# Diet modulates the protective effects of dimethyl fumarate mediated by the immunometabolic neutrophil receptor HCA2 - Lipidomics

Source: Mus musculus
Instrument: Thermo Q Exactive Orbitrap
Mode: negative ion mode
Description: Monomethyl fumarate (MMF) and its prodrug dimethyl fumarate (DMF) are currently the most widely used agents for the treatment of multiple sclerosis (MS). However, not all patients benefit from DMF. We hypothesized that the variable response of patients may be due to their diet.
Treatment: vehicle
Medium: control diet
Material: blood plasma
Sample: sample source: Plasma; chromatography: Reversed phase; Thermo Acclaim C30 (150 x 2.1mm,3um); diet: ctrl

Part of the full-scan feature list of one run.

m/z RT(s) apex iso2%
1222.022 1588 4.5e4 -
1183.963 1589 3.8e4 -
1565.963 1622 8.0e4 -
1465.973 1622 7.6e4 -
1665.958 1622 6.6e4 -
770.521 1630 1.1e5 -
650.364 1630 6.3e4 -
722.432 1630 5.4e4 -
1249.050 1630 4.0e4 -
690.414 1630 3.8e4 -
634.890 1637 4.5e4 -
694.400 1670 6.5e4 -
1296.805 1700 3.8e4 -
702.877 1718 5.1e4 -
667.372 1742 4.0e4 -
733.463 1776 7.0e4 -
662.418 1779 3.5e4 -
1258.744 1787 3.9e4 -
1204.775 1808 5.5e4 -
666.369 1821 7.5e4 -
1665.959 1821 4.1e4 -
1079.829 1829 3.7e4 -
1081.803 1831 4.7e4 -
750.463 1847 3.8e4 -
707.429 1847 3.6e4 -
700.443 1848 5.6e4 -
696.397 1848 5.2e4 -
799.555 1848 4.2e4 -
1565.962 1860 6.1e5 -
1665.958 1860 5.7e5 -
1465.969 1860 4.9e5 -
1365.976 1860 3.0e5 -
1265.982 1860 7.4e4 -
844.585 1871 4.5e4 -
854.615 1887 4.1e4 -
910.773 1890 3.7e4 -
589.880 1925 4.4e4 -
1051.778 1927 3.7e4 -
706.427 1951 7.0e4 -
638.822 1951 4.9e4 -
